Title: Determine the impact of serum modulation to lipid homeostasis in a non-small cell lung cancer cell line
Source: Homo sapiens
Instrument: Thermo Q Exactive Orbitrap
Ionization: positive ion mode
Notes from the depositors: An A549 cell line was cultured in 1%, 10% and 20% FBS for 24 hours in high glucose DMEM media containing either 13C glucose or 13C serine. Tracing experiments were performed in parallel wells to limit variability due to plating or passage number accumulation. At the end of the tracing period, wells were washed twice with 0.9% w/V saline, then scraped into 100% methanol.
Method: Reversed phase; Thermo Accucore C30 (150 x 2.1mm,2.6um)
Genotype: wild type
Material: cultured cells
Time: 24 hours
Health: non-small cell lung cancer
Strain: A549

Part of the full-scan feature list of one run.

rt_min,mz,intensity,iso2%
23.45,871.806,1.5e5,-
23.45,966.859,1.4e5,-
23.45,842.719,1.1e5,-
23.45,936.770,7.5e5,91
23.45,934.763,6.0e5,-
23.45,843.783,3.5e5,89
23.45,943.713,2.6e5,41
23.45,847.796,2.3e5,-
23.45,869.799,1.4e5,-
23.45,683.599,1.4e5,-
23.45,538.145,1.3e5,-
23.45,357.066,1.3e5,-
23.45,443.340,1.1e5,-
23.46,700.626,1.1e6,9
23.46,837.763,1.0e6,38
23.46,943.855,4.6e5,54
23.46,940.783,4.2e5,-
23.46,811.748,3.8e5,-
23.46,860.769,3.5e5,39
23.46,808.738,3.3e5,-
23.46,541.291,1.5e5,-
23.46,823.787,1.2e5,-
23.46,849.802,1.2e5,-
23.46,964.817,1.2e5,-
23.47,817.766,2.0e5,-
23.47,580.527,1.8e5,-
23.47,983.785,1.3e5,-
23.48,921.853,2.6e5,-
23.48,819.773,2.2e5,69
23.48,842.780,1.8e5,-
23.48,588.316,1.2e5,-
23.48,235.118,1.2e5,-
23.48,588.353,1.2e5,-
23.48,705.580,1.1e5,-
23.49,917.840,9.1e5,70
23.49,904.735,5.9e5,-
23.49,556.534,3.6e5,-
23.49,835.756,3.1e5,-
23.49,920.789,1.7e5,-
23.49,954.789,1.7e5,-
23.49,920.709,1.6e5,-
23.49,698.358,1.3e5,-
23.49,972.248,1.3e5,-
23.49,848.799,1.3e5,-
23.49,688.586,1.3e5,-
23.49,908.235,1.1e5,-
23.50,540.503,8.9e5,-
23.50,841.800,6.6e5,18
23.50,912.762,3.6e5,76
23.50,865.786,2.9e5,-
23.50,887.819,2.7e5,-
23.50,902.730,1.3e5,-
23.51,812.765,8.3e5,-
23.51,879.793,5.3e5,-
23.51,834.698,4.6e5,-
23.51,1128.814,2.6e5,-
23.51,908.749,2.4e5,-
23.51,907.749,2.0e5,-
23.51,738.602,1.7e5,-
23.51,889.826,1.5e5,-
23.51,1036.261,1.4e5,-
23.51,224.063,1.3e5,-
23.51,298.082,1.3e5,-
23.51,470.259,1.2e5,-
23.51,596.328,1.2e5,-
23.52,782.722,7.1e5,15
23.52,881.800,6.4e5,85
23.52,941.817,3.8e5,34
23.52,910.756,3.0e5,-
23.52,372.100,2.5e5,-
23.52,916.776,1.9e5,71
23.52,962.814,1.2e5,-
23.52,881.738,1.1e5,-
23.52,275.257,1.1e5,-
23.53,885.813,3.8e5,-
23.53,1030.860,3.4e5,-
23.53,1026.847,2.2e5,-
23.53,888.823,1.3e5,-
23.53,867.793,1.3e5,-
23.54,1031.864,4.6e5,65
23.54,1131.812,1.4e5,-
23.54,938.808,1.1e5,-
23.56,1131.313,3.4e5,-
23.56,1007.855,3.4e5,-
23.57,1009.861,1.8e5,-
23.57,1013.876,1.5e5,-
23.60,1011.868,1.6e5,-
23.60,991.842,1.5e5,77
23.61,936.801,2.0e5,-
23.62,764.618,1.5e5,-
23.64,937.804,1.1e5,-
23.67,919.818,1.2e5,-
23.69,958.781,7.9e5,-
23.69,918.817,1.2e5,-
23.69,1206.331,1.2e5,-
23.70,906.751,4.4e5,-
23.70,955.772,2.5e5,-
23.70,974.756,2.4e5,40
23.70,1165.323,1.1e5,-
23.71,932.766,1.1e6,46
